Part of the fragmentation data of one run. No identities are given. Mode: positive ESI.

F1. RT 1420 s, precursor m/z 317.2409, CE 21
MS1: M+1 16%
{50.0142, 20}
{75.9070, 21}
{102.1277, 100}
{200.9001, 21}
{210.7522, 24}
{224.9540, 20}
{299.1620, 27}

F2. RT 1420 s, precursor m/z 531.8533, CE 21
{176.8614, 9}
{203.0851, 100}
{286.9228, 9}
{313.2603, 9}
{331.7971, 10}
{422.2907, 9}
{453.5424, 9}
{459.7806, 10}

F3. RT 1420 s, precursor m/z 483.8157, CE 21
{51.8167, 100}
{82.6002, 73}
{84.1834, 79}
{93.5966, 82}
{101.7928, 84}
{182.7636, 80}
{183.6873, 83}
{253.4241, 81}
{278.0336, 93}
{286.1888, 91}
{386.4671, 85}

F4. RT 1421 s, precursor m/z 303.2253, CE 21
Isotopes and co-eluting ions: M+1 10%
{57.9190, 33}
{102.1278, 100}
{106.9620, 29}
{114.9500, 31}
{200.1655, 32}

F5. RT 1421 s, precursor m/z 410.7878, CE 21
{89.8903, 88}
{102.8813, 99}
{141.0746, 88}
{185.0188, 88}
{210.2699, 81}
{269.2127, 87}
{272.8248, 100}

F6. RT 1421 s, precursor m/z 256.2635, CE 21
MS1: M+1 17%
{77.9784, 1}
{194.0093, 11}
{256.2633, 100}

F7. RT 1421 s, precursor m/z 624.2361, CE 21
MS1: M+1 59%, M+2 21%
{84.0381, 34}
{218.0027, 32}
{221.0845, 83}
{239.0955, 48}
{295.1035, 53}
{426.3266, 38}
{624.2340, 100}

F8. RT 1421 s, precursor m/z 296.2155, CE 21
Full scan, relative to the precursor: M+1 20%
{90.9767, 13}
{93.0473, 5}
{98.0847, 5}
{125.1075, 20}
{152.8416, 5}
{207.1856, 41}
{208.2379, 5}
{296.2159, 100}

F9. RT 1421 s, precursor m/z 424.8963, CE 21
{64.9775, 40}
{85.0582, 45}
{158.9640, 100}
{200.0279, 49}
{405.3704, 52}
{424.8969, 97}

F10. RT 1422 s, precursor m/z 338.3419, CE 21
{68.9617, 11}
{169.0491, 11}
{209.7911, 12}
{247.9496, 11}
{338.3416, 100}

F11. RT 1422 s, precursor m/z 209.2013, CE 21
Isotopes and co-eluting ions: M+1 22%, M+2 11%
{67.9454, 2}
{149.0234, 2}
{209.2012, 100}

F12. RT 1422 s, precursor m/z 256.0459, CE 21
{60.8933, 7}
{71.0104, 7}
{187.1167, 7}
{194.0094, 67}
{256.0461, 100}

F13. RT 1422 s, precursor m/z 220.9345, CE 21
{90.9768, 57}
{130.9274, 19}
{203.0850, 100}
{205.1589, 17}

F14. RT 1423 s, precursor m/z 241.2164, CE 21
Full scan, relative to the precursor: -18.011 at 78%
{76.8803, 23}
{241.2162, 100}

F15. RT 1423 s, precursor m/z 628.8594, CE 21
{158.9646, 100}
{200.9601, 83}
{220.1607, 79}
{281.1079, 83}
{349.3354, 91}
{397.2512, 76}
{492.8730, 79}

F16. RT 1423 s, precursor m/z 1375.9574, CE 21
{239.7405, 99}
{530.6923, 89}
{612.4691, 100}
{802.3434, 84}
{812.0103, 90}
{1004.6803, 87}
{1212.9961, 90}

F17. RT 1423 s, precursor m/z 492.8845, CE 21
{63.0285, 8}
{64.9549, 10}
{68.0980, 8}
{97.1150, 10}
{102.1277, 100}
{112.8729, 9}
{158.9641, 24}
{203.0855, 50}
{230.0468, 10}
{235.8456, 9}
{277.8959, 8}
{414.1319, 9}
{492.8820, 13}

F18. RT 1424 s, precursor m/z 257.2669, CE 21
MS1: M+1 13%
{71.0383, 7}
{86.9570, 7}
{187.9117, 7}
{188.1740, 7}
{195.0122, 10}
{215.9141, 7}
{257.2668, 100}

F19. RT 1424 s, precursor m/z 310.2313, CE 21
{52.9199, 12}
{63.9464, 15}
{125.1077, 19}
{149.0155, 14}
{203.0852, 70}
{206.2463, 13}
{207.1855, 29}
{222.1199, 13}
{276.2705, 12}
{288.1676, 12}
{305.2456, 14}
{310.2310, 100}

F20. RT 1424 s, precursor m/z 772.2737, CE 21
{84.0052, 72}
{330.8368, 64}
{699.4854, 78}
{772.2709, 100}

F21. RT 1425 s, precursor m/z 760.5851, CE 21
{149.0450, 38}
{167.0555, 19}
{184.0740, 49}
{196.2285, 21}
{221.0846, 31}
{225.0430, 21}
{281.0511, 49}
{283.0485, 22}
{299.0622, 100}
{300.0625, 47}
{301.0598, 25}
{355.0706, 26}
{356.0698, 30}
{357.0679, 23}
{359.0288, 30}
{415.0367, 30}
{416.0368, 22}
{417.0356, 37}
{431.0876, 32}
{505.1061, 35}
{601.1638, 22}
{760.5850, 54}

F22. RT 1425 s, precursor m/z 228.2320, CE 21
{123.0718, 6}
{175.0057, 5}
{203.0852, 34}
{223.8366, 6}
{228.2323, 100}

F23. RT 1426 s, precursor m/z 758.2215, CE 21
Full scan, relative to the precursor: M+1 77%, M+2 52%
{86.9187, 2}
{116.0222, 2}
{149.0446, 7}
{167.0556, 4}
{169.9063, 2}
{203.0853, 12}
{221.0842, 5}
{225.0427, 4}
{239.0948, 8}
{265.0808, 3}
{281.0506, 11}
{299.0616, 30}
{323.8429, 3}
{341.0176, 6}
{344.9755, 3}
{355.0698, 12}
{359.0276, 16}
{415.0368, 11}
{429.0894, 12}
{503.1073, 10}
{747.1193, 2}
{758.2213, 100}

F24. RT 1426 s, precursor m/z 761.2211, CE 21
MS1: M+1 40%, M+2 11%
{88.9280, 20}
{131.1681, 19}
{158.1438, 17}
{174.8006, 20}
{184.0734, 100}
{283.7482, 17}
{758.3882, 23}

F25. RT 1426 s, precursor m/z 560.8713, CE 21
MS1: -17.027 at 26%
{76.9890, 85}
{104.0788, 76}
{182.0935, 85}
{441.4432, 100}
{509.2042, 75}

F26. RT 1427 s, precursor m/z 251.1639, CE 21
{79.9310, 15}
{203.0851, 83}
{223.0756, 23}
{246.8076, 17}
{251.1635, 100}

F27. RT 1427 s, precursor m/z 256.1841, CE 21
{85.9784, 1}
{135.0374, 1}
{194.0093, 11}
{203.0853, 6}
{256.1842, 100}

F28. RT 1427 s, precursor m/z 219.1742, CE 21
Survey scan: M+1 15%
{61.0126, 5}
{72.0068, 5}
{90.0212, 5}
{158.9622, 7}
{176.9727, 9}
{203.0860, 28}
{209.8163, 5}
{219.1742, 100}

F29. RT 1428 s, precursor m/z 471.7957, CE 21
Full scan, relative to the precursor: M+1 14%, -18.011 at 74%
{60.7050, 75}
{63.3042, 74}
{66.3489, 81}
{73.9798, 91}
{211.1791, 79}
{251.7329, 76}
{453.5927, 100}

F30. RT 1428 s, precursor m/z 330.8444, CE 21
{103.1240, 44}
{178.8125, 44}
{307.9533, 42}
{330.8448, 100}

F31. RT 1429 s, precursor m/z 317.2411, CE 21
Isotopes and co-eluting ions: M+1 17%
{90.8639, 36}
{102.1278, 100}
{192.8087, 31}
{229.9260, 37}
{287.9352, 34}
{299.1617, 44}

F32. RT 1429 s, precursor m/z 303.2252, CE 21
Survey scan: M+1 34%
{102.1277, 100}
{120.0543, 40}
{128.0407, 50}
{130.8881, 46}
{282.8991, 40}

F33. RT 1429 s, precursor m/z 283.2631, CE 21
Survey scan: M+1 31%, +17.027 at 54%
{92.8740, 30}
{149.1328, 35}
{150.1186, 40}
{283.2629, 100}

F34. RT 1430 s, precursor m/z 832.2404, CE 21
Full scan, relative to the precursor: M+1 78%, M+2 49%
{124.9688, 5}
{149.0448, 8}
{203.0679, 5}
{221.0848, 15}
{281.0511, 11}
{299.0627, 24}
{307.0428, 6}
{355.0700, 73}
{359.0305, 7}
{415.0347, 10}
{642.2881, 6}
{832.2409, 100}

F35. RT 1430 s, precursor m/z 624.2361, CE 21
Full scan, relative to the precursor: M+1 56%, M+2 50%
{155.9788, 41}
{190.8061, 35}
{221.0838, 85}
{225.0422, 41}
{227.8107, 37}
{239.0951, 58}
{292.8624, 36}
{295.1031, 58}
{369.1204, 46}
{607.5958, 38}
{624.2364, 100}

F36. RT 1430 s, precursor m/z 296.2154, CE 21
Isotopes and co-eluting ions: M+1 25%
{57.9815, 6}
{90.9768, 18}
{125.1075, 23}
{146.8658, 7}
{203.0850, 33}
{207.1852, 55}
{215.1777, 6}
{296.2156, 100}

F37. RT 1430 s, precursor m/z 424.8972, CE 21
{90.9767, 19}
{158.9639, 81}
{202.0779, 100}
{221.2456, 14}
{424.8976, 25}

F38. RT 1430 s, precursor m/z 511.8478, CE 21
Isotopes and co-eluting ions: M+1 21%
{55.0504, 12}
{84.0242, 14}
{202.0777, 100}
{203.0858, 17}
{210.2460, 13}
{271.8142, 16}
{289.1548, 16}
{395.1787, 14}
{469.7989, 14}
{481.9566, 13}
{505.7710, 14}

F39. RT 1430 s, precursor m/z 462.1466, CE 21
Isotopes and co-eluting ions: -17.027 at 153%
{59.9539, 17}
{119.9052, 16}
{130.1731, 18}
{177.9282, 16}
{202.0780, 100}

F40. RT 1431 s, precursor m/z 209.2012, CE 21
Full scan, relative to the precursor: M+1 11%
{81.9862, 2}
{149.0231, 4}
{149.8911, 2}
{150.9830, 2}
{202.0776, 9}
{203.0842, 2}
{209.2012, 100}

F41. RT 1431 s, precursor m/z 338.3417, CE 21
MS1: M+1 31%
{58.9399, 11}
{75.9967, 10}
{93.0016, 11}
{104.1394, 9}
{107.8573, 9}
{123.9981, 10}
{156.8712, 11}
{202.0775, 70}
{203.0862, 11}
{338.3416, 100}

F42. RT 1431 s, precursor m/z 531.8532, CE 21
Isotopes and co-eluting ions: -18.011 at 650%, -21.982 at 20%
{88.9992, 15}
{146.8340, 17}
{167.9214, 18}
{202.0778, 100}
{203.0836, 16}
{523.4435, 17}

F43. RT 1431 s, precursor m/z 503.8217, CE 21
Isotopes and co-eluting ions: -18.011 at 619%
{76.0320, 16}
{119.8459, 15}
{202.0777, 100}
{213.9622, 14}
{294.0209, 19}
{298.2054, 15}
{382.1841, 17}
{423.7650, 17}
{464.7533, 17}
{490.7110, 15}

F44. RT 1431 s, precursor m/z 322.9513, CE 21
{168.9069, 17}
{179.9910, 17}
{202.0774, 100}
{280.8502, 21}
{281.9120, 40}
{322.9511, 29}

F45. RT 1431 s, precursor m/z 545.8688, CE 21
{58.9659, 14}
{195.0951, 15}
{202.0775, 100}
{211.9467, 15}
{257.0426, 13}
{277.1747, 13}
{319.0453, 15}
{334.8911, 13}
{339.1898, 16}
{361.1846, 16}
{434.6544, 16}

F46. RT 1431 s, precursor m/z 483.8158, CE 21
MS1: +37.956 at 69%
{174.9022, 16}
{177.2298, 14}
{202.0776, 100}
{203.0849, 17}
{260.9847, 16}
{353.8129, 16}
{424.8364, 19}

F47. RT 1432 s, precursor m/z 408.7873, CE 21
{76.9071, 16}
{94.0604, 21}
{202.0774, 100}
{203.0863, 18}
{308.8086, 15}
{318.7923, 30}
{336.8042, 22}

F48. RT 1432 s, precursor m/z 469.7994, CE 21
{66.0070, 13}
{137.8679, 14}
{144.9915, 17}
{202.0782, 100}
{212.9286, 15}
{238.0256, 14}
{285.1150, 15}
{354.8570, 17}
{405.7756, 14}

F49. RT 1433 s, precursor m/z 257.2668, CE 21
{79.0904, 6}
{202.1838, 6}
{209.8944, 7}
{216.2690, 7}
{257.2669, 100}

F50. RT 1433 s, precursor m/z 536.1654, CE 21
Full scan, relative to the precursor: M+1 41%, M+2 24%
{66.9636, 33}
{125.1042, 33}
{130.8545, 31}
{160.0985, 30}
{178.1305, 35}
{281.0517, 41}
{299.0617, 84}
{310.7956, 30}
{415.0350, 31}
{536.1652, 100}

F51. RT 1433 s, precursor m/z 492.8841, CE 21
{102.1277, 100}
{117.9198, 14}
{133.1645, 14}
{145.9425, 15}
{158.9641, 37}
{200.9279, 13}
{203.0855, 88}
{220.9349, 20}
{270.7762, 16}
{397.0204, 17}
{492.8834, 29}

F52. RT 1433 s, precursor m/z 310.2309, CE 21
{75.0302, 16}
{125.1074, 19}
{149.9218, 17}
{207.1857, 35}
{310.2309, 100}

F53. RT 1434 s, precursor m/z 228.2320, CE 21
{124.9205, 7}
{171.0834, 6}
{194.9973, 7}
{203.0858, 49}
{228.2323, 100}

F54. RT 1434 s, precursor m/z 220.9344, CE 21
{90.9767, 100}
{102.0503, 40}
{180.0790, 32}
{188.1778, 36}
{220.9353, 38}

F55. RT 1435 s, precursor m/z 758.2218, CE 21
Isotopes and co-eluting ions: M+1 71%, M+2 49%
{99.0393, 2}
{103.8764, 2}
{125.9354, 2}
{149.0446, 4}
{167.0550, 5}
{221.0847, 6}
{225.0427, 3}
{239.0950, 5}
{272.8891, 2}
{281.0510, 9}
{285.0099, 3}
{299.0615, 27}
{300.0641, 2}
{333.8078, 2}
{341.0172, 4}
{344.9765, 5}
{355.0692, 16}
{359.0278, 21}
{415.0367, 13}
{429.0893, 14}
{503.1076, 11}
{758.2211, 100}

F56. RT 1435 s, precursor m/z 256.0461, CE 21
{102.0918, 8}
{194.0092, 55}
{202.0681, 5}
{256.0460, 100}

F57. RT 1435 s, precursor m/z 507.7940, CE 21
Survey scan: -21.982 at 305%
{81.9591, 16}
{199.9770, 18}
{203.0854, 100}
{330.8445, 35}
{507.7946, 26}

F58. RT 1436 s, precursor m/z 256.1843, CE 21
{88.0757, 2}
{194.0092, 14}
{256.1842, 100}

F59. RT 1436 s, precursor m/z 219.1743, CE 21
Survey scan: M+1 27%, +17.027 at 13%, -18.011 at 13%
{63.0577, 7}
{85.9968, 7}
{94.1138, 7}
{118.9423, 7}
{135.9455, 11}
{176.9727, 9}
{177.0980, 7}
{219.1744, 100}

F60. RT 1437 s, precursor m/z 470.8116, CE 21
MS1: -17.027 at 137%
{53.9333, 16}
{203.0854, 100}
{225.1937, 18}
{445.9727, 18}
{453.7841, 21}

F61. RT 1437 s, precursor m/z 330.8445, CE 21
{128.8750, 89}
{152.9644, 89}
{191.0077, 97}
{300.1470, 90}
{308.9409, 100}

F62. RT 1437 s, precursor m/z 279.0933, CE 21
{54.9627, 8}
{57.0700, 17}
{59.9272, 8}
{85.0077, 8}
{132.1176, 9}
{149.0233, 100}
{167.0337, 29}
{203.0852, 53}
{251.0707, 11}
{279.0924, 68}

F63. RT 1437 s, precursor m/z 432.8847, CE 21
{74.0864, 69}
{94.9400, 58}
{189.8552, 54}
{211.1786, 50}
{274.0370, 60}
{334.3363, 50}
{342.1700, 52}
{346.2359, 54}
{432.8857, 100}

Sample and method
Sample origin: Homo sapiens; human cytomegalovirus
MS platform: Thermo Orbitrap Exploris 240
Strain: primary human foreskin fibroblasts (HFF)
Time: 72 hours post infection
Treatment: HCMV infection with vehicle (water)
Method: positive mode, reversed phase C18
Material: cultured primary fibroblast cells
Sample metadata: sample source: Primary human fibroblast cells (HFF)
Project: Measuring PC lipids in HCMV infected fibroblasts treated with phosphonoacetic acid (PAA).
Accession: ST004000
